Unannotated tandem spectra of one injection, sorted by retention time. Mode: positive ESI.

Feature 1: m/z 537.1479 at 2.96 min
207.033 Th, 10;
223.062 Th, 18;
266.998 Th, 22;
281.054 Th, 16;
297.078 Th, 9;
355.071 Th, 76;
371.102 Th, 100;
445.132 Th, 7;
519.122 Th, 5;
537.140 Th, 6

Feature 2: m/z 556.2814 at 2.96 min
223.063 Th, 18;
283.049 Th, 14;
355.070 Th, 21;
356.072 Th, 15;
357.068 Th, 61;
371.102 Th, 38;
372.099 Th, 26;
373.099 Th, 100;
539.148 Th, 18;
539.253 Th, 15

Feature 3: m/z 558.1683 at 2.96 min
225.063 Th, 24;
357.067 Th, 56;
358.062 Th, 31;
359.066 Th, 63;
372.103 Th, 17;
373.101 Th, 87;
374.099 Th, 43;
375.096 Th, 100;
541.152 Th, 25;
558.173 Th, 83

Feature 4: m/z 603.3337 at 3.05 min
59.062 Th, 5;
323.276 Th, 18;
435.164 Th, 7;
541.195 Th, 1;
543.384 Th, 1;
545.272 Th, 2;
545.300 Th, 2;
585.430 Th, 2;
585.490 Th, 3;
603.335 Th, 100

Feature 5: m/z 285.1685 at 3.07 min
100.041 Th, 5;
142.084 Th, 19;
155.032 Th, 27;
165.004 Th, 6;
181.014 Th, 9;
201.126 Th, 7;
229.103 Th, 10;
243.135 Th, 4;
267.262 Th, 6;
285.164 Th, 100

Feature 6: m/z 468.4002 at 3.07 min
88.115 Th, 3;
283.177 Th, 14;
307.248 Th, 5;
387.366 Th, 6;
397.339 Th, 4;
405.372 Th, 26;
415.355 Th, 42;
433.367 Th, 69;
451.369 Th, 25;
468.399 Th, 100

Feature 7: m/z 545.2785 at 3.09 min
59.062 Th, 3;
183.041 Th, 14;
229.000 Th, 22;
295.217 Th, 4;
321.238 Th, 9;
379.110 Th, 13;
397.190 Th, 3;
435.171 Th, 100;
441.198 Th, 4;
545.283 Th, 74

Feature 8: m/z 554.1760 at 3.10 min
207.031 Th, 6;
223.064 Th, 20;
266.998 Th, 13;
281.051 Th, 18;
297.083 Th, 5;
355.069 Th, 58;
371.101 Th, 100;
519.143 Th, 6;
537.146 Th, 12;
554.175 Th, 31

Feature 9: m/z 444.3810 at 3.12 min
59.062 Th, 14;
309.210 Th, 39;
310.214 Th, 61;
324.233 Th, 49;
384.259 Th, 22;
395.328 Th, 29;
409.366 Th, 29;
427.337 Th, 16;
427.374 Th, 21;
444.380 Th, 100

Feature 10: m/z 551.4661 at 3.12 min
265.219 Th, 6;
347.325 Th, 5;
417.367 Th, 6;
421.344 Th, 6;
463.364 Th, 12;
497.446 Th, 12;
515.455 Th, 40;
533.448 Th, 96;
534.308 Th, 9;
551.471 Th, 100

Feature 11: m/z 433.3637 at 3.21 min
119.085 Th, 2;
135.083 Th, 2;
367.281 Th, 4;
367.298 Th, 4;
373.282 Th, 3;
373.295 Th, 7;
415.341 Th, 2;
415.384 Th, 2;
416.216 Th, 10;
433.366 Th, 100

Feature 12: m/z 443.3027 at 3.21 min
309.212 Th, 49;
322.190 Th, 3;
323.226 Th, 100;
324.225 Th, 2;
327.221 Th, 1;
341.230 Th, 3;
383.248 Th, 25;
383.288 Th, 2;
394.334 Th, 1

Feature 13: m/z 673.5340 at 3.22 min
315.225 Th, 2;
329.243 Th, 100;
367.282 Th, 17;
389.261 Th, 5;
613.422 Th, 1;
613.502 Th, 10;
631.503 Th, 3;
673.534 Th, 91

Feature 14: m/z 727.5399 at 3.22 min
309.212 Th, 9;
323.226 Th, 6;
383.250 Th, 6;
443.268 Th, 19;
607.497 Th, 8;
667.520 Th, 100;
727.541 Th, 14

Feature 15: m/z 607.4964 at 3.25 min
59.061 Th, 2;
165.086 Th, 2;
301.141 Th, 80;
323.224 Th, 62;
329.242 Th, 52;
431.397 Th, 2;
547.247 Th, 2;
547.339 Th, 2;
590.487 Th, 2;
607.498 Th, 100

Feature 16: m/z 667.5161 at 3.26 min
301.138 Th, 1;
309.210 Th, 11;
323.225 Th, 19;
383.246 Th, 4;
415.264 Th, 1;
607.215 Th, 1;
607.497 Th, 21;
667.512 Th, 100

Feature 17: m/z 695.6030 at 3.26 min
59.062 Th, 18;
329.240 Th, 8;
350.302 Th, 5;
351.308 Th, 98;
580.536 Th, 100;
635.385 Th, 7;
635.448 Th, 31;
635.477 Th, 18;
637.326 Th, 6;
677.458 Th, 6

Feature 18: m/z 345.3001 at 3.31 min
95.086 Th, 5;
229.103 Th, 6;
253.250 Th, 23;
262.982 Th, 9;
271.261 Th, 6;
285.168 Th, 29;
327.232 Th, 10;
327.290 Th, 100;
328.082 Th, 76;
328.298 Th, 10

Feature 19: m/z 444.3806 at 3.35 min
59.063 Th, 23;
185.115 Th, 4;
324.230 Th, 9;
363.289 Th, 4;
377.342 Th, 4;
381.374 Th, 6;
395.318 Th, 5;
409.367 Th, 9;
427.375 Th, 13;
444.380 Th, 100

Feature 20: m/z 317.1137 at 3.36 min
59.061 Th, 2;
81.073 Th, 2;
128.951 Th, 2;
233.194 Th, 2;
256.964 Th, 15;
257.239 Th, 2;
263.236 Th, 5;
281.246 Th, 10;
282.250 Th, 4;
317.115 Th, 100

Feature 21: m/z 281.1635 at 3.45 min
121.026 Th, 5;
122.027 Th, 4;
123.038 Th, 4;
149.023 Th, 60;
150.027 Th, 91;
151.028 Th, 100;
205.090 Th, 7;
206.090 Th, 12;
207.093 Th, 26;
281.166 Th, 39

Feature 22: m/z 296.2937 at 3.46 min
121.028 Th, 3;
149.023 Th, 100;
205.086 Th, 16;
279.159 Th, 20;
296.297 Th, 6

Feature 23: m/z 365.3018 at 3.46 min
59.063 Th, 25;
123.119 Th, 5;
127.085 Th, 10;
201.164 Th, 6;
203.056 Th, 7;
273.261 Th, 60;
279.161 Th, 34;
320.294 Th, 82;
333.262 Th, 8;
333.288 Th, 100

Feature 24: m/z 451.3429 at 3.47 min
59.063 Th, 24;
60.065 Th, 2;
391.332 Th, 3;
416.350 Th, 4;
416.368 Th, 3;
433.358 Th, 5;
434.158 Th, 3;
434.352 Th, 4;
434.378 Th, 5;
451.347 Th, 100

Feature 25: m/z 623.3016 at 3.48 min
59.062 Th, 11;
233.076 Th, 3;
563.415 Th, 3;
605.537 Th, 1;
623.300 Th, 100

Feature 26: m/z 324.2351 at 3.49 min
69.071 Th, 2;
112.076 Th, 17;
123.114 Th, 3;
146.063 Th, 15;
149.021 Th, 5;
179.177 Th, 3;
264.265 Th, 13;
279.160 Th, 3;
294.278 Th, 12;
324.233 Th, 100

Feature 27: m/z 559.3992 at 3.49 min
59.063 Th, 17;
119.087 Th, 18;
147.122 Th, 7;
151.117 Th, 8;
281.126 Th, 10;
463.994 Th, 40;
485.321 Th, 18;
523.441 Th, 40;
541.457 Th, 100;
542.385 Th, 29

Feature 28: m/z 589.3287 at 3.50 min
59.062 Th, 12;
531.270 Th, 1;
571.461 Th, 1;
589.325 Th, 100

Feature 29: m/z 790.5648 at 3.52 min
184.072 Th, 13;
772.544 Th, 25;
788.034 Th, 1;
790.557 Th, 100

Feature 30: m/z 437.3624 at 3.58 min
149.022 Th, 14;
150.027 Th, 9;
217.056 Th, 16;
261.042 Th, 30;
377.128 Th, 100;
392.293 Th, 19;
401.341 Th, 22;
401.361 Th, 10;
405.326 Th, 18;
419.345 Th, 32

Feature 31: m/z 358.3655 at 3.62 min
95.088 Th, 2;
183.118 Th, 2;
256.966 Th, 11;
298.303 Th, 6;
309.272 Th, 4;
340.355 Th, 3;
341.095 Th, 37;
341.304 Th, 5;
341.346 Th, 4;
358.369 Th, 100

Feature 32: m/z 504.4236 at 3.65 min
149.024 Th, 8;
313.276 Th, 13;
327.288 Th, 16;
337.218 Th, 7;
391.287 Th, 25;
428.365 Th, 100;
446.377 Th, 57;
469.352 Th, 92;
487.288 Th, 8;
487.379 Th, 10

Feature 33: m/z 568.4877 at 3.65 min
265.217 Th, 5;
279.236 Th, 26;
487.443 Th, 25;
497.438 Th, 8;
515.447 Th, 43;
533.457 Th, 100;
550.436 Th, 14;
551.430 Th, 6;
551.468 Th, 38;
568.491 Th, 55

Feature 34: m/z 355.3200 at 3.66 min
59.062 Th, 50;
83.093 Th, 22;
142.018 Th, 29;
149.025 Th, 30;
165.069 Th, 42;
250.983 Th, 52;
319.330 Th, 58;
323.299 Th, 73;
338.349 Th, 60;
355.323 Th, 100

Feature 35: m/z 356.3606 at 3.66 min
59.063 Th, 51;
81.071 Th, 11;
88.113 Th, 13;
298.319 Th, 33;
321.268 Th, 6;
338.246 Th, 8;
338.349 Th, 13;
339.269 Th, 8;
339.327 Th, 55;
356.358 Th, 100

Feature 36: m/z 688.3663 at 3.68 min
149.025 Th, 19;
280.162 Th, 15;
391.280 Th, 37;
392.287 Th, 40;
393.289 Th, 30;
431.227 Th, 29;
503.309 Th, 18;
551.285 Th, 29;
671.338 Th, 48;
688.369 Th, 100

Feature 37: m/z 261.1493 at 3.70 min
98.976 Th, 100;
140.005 Th, 70;
158.996 Th, 45;
159.027 Th, 31;
159.997 Th, 28;
160.034 Th, 31;
201.062 Th, 35;
226.161 Th, 37;
242.959 Th, 38;
244.152 Th, 56

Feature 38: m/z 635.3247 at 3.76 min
163.110 Th, 2;
215.142 Th, 2;
219.173 Th, 4;
335.178 Th, 1;
361.100 Th, 2;
467.137 Th, 6;
523.201 Th, 13;
579.263 Th, 23;
618.429 Th, 2;
635.326 Th, 100

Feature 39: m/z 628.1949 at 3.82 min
223.063 Th, 26;
266.999 Th, 16;
281.051 Th, 18;
341.018 Th, 17;
355.070 Th, 84;
371.102 Th, 100;
429.087 Th, 18;
445.120 Th, 31;
593.157 Th, 9;
628.195 Th, 67

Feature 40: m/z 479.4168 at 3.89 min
88.076 Th, 1;
88.113 Th, 100;
89.072 Th, 1;
89.116 Th, 25;
149.025 Th, 1;
461.412 Th, 1;
477.875 Th, 1

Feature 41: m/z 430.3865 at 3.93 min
156.137 Th, 2;
174.151 Th, 5;
297.276 Th, 17;
359.362 Th, 1;
377.371 Th, 3;
381.324 Th, 1;
395.347 Th, 3;
395.389 Th, 7;
413.363 Th, 3;
430.388 Th, 100

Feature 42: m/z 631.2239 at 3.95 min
355.073 Th, 28;
356.073 Th, 41;
357.069 Th, 75;
358.070 Th, 71;
371.103 Th, 29;
372.100 Th, 83;
373.100 Th, 75;
374.101 Th, 100;
446.119 Th, 28;
448.122 Th, 49

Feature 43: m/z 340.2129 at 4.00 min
69.072 Th, 1;
102.093 Th, 1;
123.116 Th, 1;
128.053 Th, 15;
160.025 Th, 2;
162.041 Th, 4;
284.170 Th, 1;
305.287 Th, 1;
323.295 Th, 2;
340.213 Th, 100

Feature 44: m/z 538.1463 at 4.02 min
207.031 Th, 29;
223.063 Th, 85;
281.051 Th, 100;
297.083 Th, 21;
299.060 Th, 18;
415.033 Th, 12;
431.069 Th, 13;
503.107 Th, 11;
521.117 Th, 43;
538.145 Th, 52

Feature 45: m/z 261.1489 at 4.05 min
98.974 Th, 100;
99.980 Th, 30;
139.997 Th, 34;
158.992 Th, 28;
159.036 Th, 62;
160.001 Th, 43;
160.035 Th, 38;
226.187 Th, 34;
244.121 Th, 47;
261.151 Th, 24

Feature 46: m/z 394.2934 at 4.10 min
116.144 Th, 12;
149.023 Th, 60;
150.026 Th, 87;
151.028 Th, 100;
152.032 Th, 41;
168.041 Th, 9;
169.039 Th, 20;
195.126 Th, 13;
281.169 Th, 16;
282.170 Th, 21

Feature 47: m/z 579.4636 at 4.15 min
300.188 Th, 1;
301.140 Th, 59;
526.470 Th, 1;
543.483 Th, 4;
544.480 Th, 4;
561.486 Th, 7;
562.495 Th, 12;
579.457 Th, 100

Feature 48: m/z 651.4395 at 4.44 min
184.073 Th, 47;
198.087 Th, 58;
219.174 Th, 60;
220.084 Th, 9;
261.114 Th, 21;
416.253 Th, 100;
591.419 Th, 10;
619.506 Th, 15;
634.428 Th, 12;
634.534 Th, 16

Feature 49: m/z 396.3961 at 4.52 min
59.063 Th, 100;
83.090 Th, 4;
118.091 Th, 4;
118.121 Th, 2;
196.145 Th, 3;
295.190 Th, 4;
338.358 Th, 2;
364.338 Th, 9;
379.355 Th, 17;
396.391 Th, 89

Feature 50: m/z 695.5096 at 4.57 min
74.098 Th, 3;
407.255 Th, 1;
512.444 Th, 12;
578.683 Th, 1;
580.534 Th, 17;
621.316 Th, 1;
622.316 Th, 1;
636.437 Th, 21;
678.519 Th, 1;
695.508 Th, 100

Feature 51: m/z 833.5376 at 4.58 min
219.174 Th, 5;
417.159 Th, 28;
490.452 Th, 2;
491.464 Th, 3;
592.266 Th, 11;
648.318 Th, 6;
704.393 Th, 9;
815.573 Th, 5;
816.507 Th, 2;
833.545 Th, 100

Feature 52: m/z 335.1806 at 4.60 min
149.022 Th, 13;
159.081 Th, 7;
215.145 Th, 9;
256.965 Th, 7;
265.125 Th, 7;
271.202 Th, 30;
279.114 Th, 17;
283.151 Th, 5;
317.204 Th, 13;
335.180 Th, 100

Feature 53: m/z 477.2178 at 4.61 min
215.142 Th, 8;
223.051 Th, 12;
243.173 Th, 3;
271.205 Th, 13;
279.114 Th, 22;
305.034 Th, 12;
335.177 Th, 47;
361.094 Th, 34;
417.159 Th, 100;
477.217 Th, 7

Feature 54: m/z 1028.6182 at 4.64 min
335.175 Th, 1;
391.285 Th, 2;
509.185 Th, 3;
565.249 Th, 7;
621.311 Th, 100;
638.337 Th, 45;
1028.614 Th, 23

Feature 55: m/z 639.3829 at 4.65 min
335.178 Th, 7;
336.181 Th, 8;
453.123 Th, 6;
454.126 Th, 9;
509.184 Th, 16;
510.188 Th, 26;
565.248 Th, 9;
566.250 Th, 33;
621.312 Th, 6;
622.313 Th, 100

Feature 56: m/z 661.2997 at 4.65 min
184.072 Th, 100;
643.289 Th, 5;
643.561 Th, 5;
659.184 Th, 6

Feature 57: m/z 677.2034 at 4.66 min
184.073 Th, 62;
617.167 Th, 100

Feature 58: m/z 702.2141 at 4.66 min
223.063 Th, 17;
281.051 Th, 19;
297.083 Th, 12;
341.018 Th, 31;
355.070 Th, 70;
371.101 Th, 70;
429.090 Th, 54;
445.120 Th, 49;
667.175 Th, 18;
702.214 Th, 100

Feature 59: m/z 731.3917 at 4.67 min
111.092 Th, 46;
184.075 Th, 5;
463.328 Th, 11;
621.323 Th, 5;
645.313 Th, 3;
696.582 Th, 3;
713.477 Th, 6;
713.499 Th, 3;
714.566 Th, 5;
731.392 Th, 100

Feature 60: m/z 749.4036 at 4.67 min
87.056 Th, 12;
128.114 Th, 3;
129.102 Th, 52;
184.076 Th, 3;
621.320 Th, 4;
622.308 Th, 4;
643.293 Th, 30;
708.234 Th, 5;
719.298 Th, 4;
749.401 Th, 100

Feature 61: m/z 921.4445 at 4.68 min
301.141 Th, 16;
643.293 Th, 100;
921.443 Th, 70

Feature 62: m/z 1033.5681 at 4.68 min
413.264 Th, 41;
413.317 Th, 1;
621.326 Th, 1;
643.290 Th, 73;
1033.568 Th, 100

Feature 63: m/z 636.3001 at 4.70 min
177.120 Th, 3;
507.171 Th, 17;
509.183 Th, 38;
621.310 Th, 100

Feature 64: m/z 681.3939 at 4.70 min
223.053 Th, 5;
271.207 Th, 7;
279.116 Th, 8;
335.178 Th, 13;
453.124 Th, 11;
509.186 Th, 40;
565.249 Th, 46;
619.331 Th, 3;
621.311 Th, 100;
622.322 Th, 6

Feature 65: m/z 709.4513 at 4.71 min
88.113 Th, 100;
89.072 Th, 2;
89.116 Th, 20;
621.315 Th, 6;
622.316 Th, 2;
707.153 Th, 4

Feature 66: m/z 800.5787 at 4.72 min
184.074 Th, 20;
185.076 Th, 1;
782.569 Th, 100;
800.579 Th, 72

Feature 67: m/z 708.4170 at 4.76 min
88.113 Th, 43;
621.307 Th, 1;
706.155 Th, 3;
708.413 Th, 100

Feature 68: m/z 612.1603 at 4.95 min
207.042 Th, 10;
223.065 Th, 28;
281.051 Th, 80;
297.085 Th, 41;
299.083 Th, 16;
355.068 Th, 100;
371.106 Th, 59;
371.130 Th, 8;
595.138 Th, 23;
612.160 Th, 68

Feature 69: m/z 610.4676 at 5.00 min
165.090 Th, 13;
281.051 Th, 3;
327.144 Th, 4;
431.390 Th, 49;
550.321 Th, 16;
557.462 Th, 5;
592.484 Th, 2;
593.423 Th, 2;
593.465 Th, 11;
610.474 Th, 100

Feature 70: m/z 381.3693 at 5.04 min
59.062 Th, 5;
71.084 Th, 3;
79.052 Th, 2;
95.088 Th, 2;
102.128 Th, 100;
103.089 Th, 11;
103.131 Th, 50;
167.139 Th, 6;
331.320 Th, 4;
381.374 Th, 30

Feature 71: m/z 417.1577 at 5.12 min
147.119 Th, 4;
162.947 Th, 5;
222.034 Th, 4;
279.115 Th, 6;
335.174 Th, 9;
348.238 Th, 5;
357.238 Th, 10;
357.254 Th, 18;
361.099 Th, 8;
417.159 Th, 100

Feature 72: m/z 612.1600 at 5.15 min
207.034 Th, 9;
223.065 Th, 19;
281.051 Th, 100;
297.081 Th, 54;
299.063 Th, 6;
355.071 Th, 62;
373.085 Th, 5;
505.078 Th, 5;
595.133 Th, 21;
612.159 Th, 70

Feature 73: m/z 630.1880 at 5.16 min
223.063 Th, 19;
266.998 Th, 22;
281.053 Th, 21;
297.081 Th, 9;
355.071 Th, 64;
355.091 Th, 8;
371.100 Th, 92;
571.356 Th, 9;
571.380 Th, 13;
630.192 Th, 100

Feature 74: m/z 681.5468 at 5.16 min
468.484 Th, 2;
474.459 Th, 1;
474.484 Th, 1;
498.486 Th, 11;
509.191 Th, 1;
621.308 Th, 8;
622.477 Th, 25;
664.480 Th, 1;
679.368 Th, 1;
681.552 Th, 100

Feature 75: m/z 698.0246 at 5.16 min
146.983 Th, 3;
474.470 Th, 2;
492.472 Th, 3;
514.459 Th, 67;
515.464 Th, 11;
638.452 Th, 100;
639.453 Th, 23;
698.024 Th, 15

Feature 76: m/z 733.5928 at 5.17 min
184.073 Th, 25;
455.315 Th, 1;
675.545 Th, 100;
733.594 Th, 26

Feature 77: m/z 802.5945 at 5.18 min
184.072 Th, 17;
784.586 Th, 100;
802.596 Th, 77

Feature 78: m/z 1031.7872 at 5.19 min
104.114 Th, 1;
492.476 Th, 4;
638.436 Th, 3;
694.519 Th, 6;
697.534 Th, 12;
697.569 Th, 1;
698.508 Th, 3;
1028.490 Th, 4;
1031.795 Th, 100

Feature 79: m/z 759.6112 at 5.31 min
184.073 Th, 22;
701.559 Th, 100;
759.603 Th, 26

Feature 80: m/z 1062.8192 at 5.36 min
664.479 Th, 8;
701.559 Th, 74;
701.611 Th, 7;
712.539 Th, 7;
723.539 Th, 88;
724.533 Th, 19;
724.567 Th, 8;
1004.653 Th, 8;
1042.674 Th, 8;
1062.818 Th, 100

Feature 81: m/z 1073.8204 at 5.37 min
453.313 Th, 1;
540.458 Th, 1;
540.476 Th, 3;
643.360 Th, 1;
664.455 Th, 7;
664.482 Th, 12;
665.475 Th, 3;
723.540 Th, 100;
724.547 Th, 7;
1073.816 Th, 72

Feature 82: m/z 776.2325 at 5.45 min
281.051 Th, 36;
297.082 Th, 16;
341.018 Th, 30;
355.070 Th, 70;
371.101 Th, 89;
429.089 Th, 49;
445.120 Th, 54;
503.107 Th, 37;
741.195 Th, 39;
776.231 Th, 100

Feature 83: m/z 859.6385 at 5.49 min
59.062 Th, 2;
184.073 Th, 2;
413.266 Th, 100;
469.359 Th, 25;
711.544 Th, 3;
799.516 Th, 8;
800.575 Th, 3;
801.534 Th, 11;
801.610 Th, 3;
801.656 Th, 3

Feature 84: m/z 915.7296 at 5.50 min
467.852 Th, 7;
469.321 Th, 20;
469.359 Th, 100;
528.477 Th, 5;
652.452 Th, 6;
711.541 Th, 40;
855.495 Th, 12;
856.425 Th, 3;
857.556 Th, 10;
915.741 Th, 38

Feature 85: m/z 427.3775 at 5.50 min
57.073 Th, 6;
139.108 Th, 5;
139.122 Th, 4;
185.118 Th, 86;
203.126 Th, 16;
297.246 Th, 8;
315.258 Th, 34;
410.399 Th, 8;
410.427 Th, 14;
427.374 Th, 100

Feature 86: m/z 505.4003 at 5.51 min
59.062 Th, 24;
219.172 Th, 4;
447.385 Th, 4;
496.883 Th, 4;
505.403 Th, 100

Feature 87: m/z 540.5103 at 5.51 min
59.063 Th, 18;
59.072 Th, 7;
88.113 Th, 10;
459.446 Th, 12;
487.453 Th, 9;
491.442 Th, 21;
523.390 Th, 9;
523.409 Th, 27;
523.484 Th, 6;
540.516 Th, 100

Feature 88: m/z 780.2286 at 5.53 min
184.073 Th, 100;
283.046 Th, 3;
356.071 Th, 4;
357.064 Th, 10;
373.101 Th, 9;
375.101 Th, 4;
449.115 Th, 4;
507.099 Th, 5;
745.193 Th, 9;
780.227 Th, 69

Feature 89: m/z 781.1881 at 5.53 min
184.073 Th, 56;
185.075 Th, 5;
358.073 Th, 2;
359.073 Th, 2;
360.067 Th, 2;
372.106 Th, 3;
374.103 Th, 3;
506.111 Th, 3;
746.183 Th, 2;
781.190 Th, 100

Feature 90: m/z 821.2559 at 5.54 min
59.071 Th, 2;
637.493 Th, 16;
638.468 Th, 20;
638.513 Th, 4;
689.543 Th, 11;
750.569 Th, 3;
762.467 Th, 20;
762.495 Th, 3;
791.006 Th, 5;
821.261 Th, 100

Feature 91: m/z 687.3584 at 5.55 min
149.026 Th, 47;
150.025 Th, 20;
167.030 Th, 10;
279.158 Th, 45;
280.167 Th, 42;
356.066 Th, 13;
391.282 Th, 86;
391.302 Th, 14;
392.286 Th, 100;
687.362 Th, 64

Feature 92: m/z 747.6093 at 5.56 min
184.073 Th, 49;
301.144 Th, 3;
469.335 Th, 1;
491.364 Th, 2;
671.546 Th, 1;
687.416 Th, 1;
689.557 Th, 100;
729.585 Th, 5

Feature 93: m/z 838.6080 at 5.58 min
184.072 Th, 11;
753.538 Th, 1;
780.556 Th, 100;
820.615 Th, 5;
838.613 Th, 42

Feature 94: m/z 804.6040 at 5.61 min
184.073 Th, 90;
219.174 Th, 94;
220.177 Th, 100;
221.180 Th, 44;
222.183 Th, 7;
731.474 Th, 6;
787.534 Th, 46;
801.986 Th, 6

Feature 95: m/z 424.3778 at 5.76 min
57.072 Th, 1;
83.087 Th, 2;
90.025 Th, 4;
172.097 Th, 22;
172.114 Th, 3;
239.149 Th, 9;
392.333 Th, 7;
407.323 Th, 5;
407.344 Th, 3;
424.374 Th, 100

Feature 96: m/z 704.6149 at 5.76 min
124.999 Th, 3;
184.073 Th, 100;
185.076 Th, 25;
686.567 Th, 6;
702.330 Th, 3

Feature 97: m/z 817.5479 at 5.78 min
179.106 Th, 3;
184.073 Th, 8;
219.174 Th, 14;
688.408 Th, 4;
730.534 Th, 4;
744.482 Th, 3;
758.555 Th, 12;
759.563 Th, 54;
800.530 Th, 2;
817.550 Th, 100

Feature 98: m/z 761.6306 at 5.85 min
184.073 Th, 22;
685.564 Th, 1;
703.574 Th, 100;
761.624 Th, 19

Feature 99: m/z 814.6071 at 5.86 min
184.073 Th, 11;
756.553 Th, 100;
814.603 Th, 31

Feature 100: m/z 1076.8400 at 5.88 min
542.479 Th, 3;
572.548 Th, 1;
666.481 Th, 13;
725.555 Th, 100;
726.543 Th, 1;
1076.834 Th, 72

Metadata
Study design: Tibialis anterior muscle from wild type mice and mdx/mTR mice, a model of muscular dystrophy, was profiled by metabolomics and shotgun lipidomics. The two genotype groups (6 mice each) are compared.
Run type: pooled QC
Method: positive mode
Project: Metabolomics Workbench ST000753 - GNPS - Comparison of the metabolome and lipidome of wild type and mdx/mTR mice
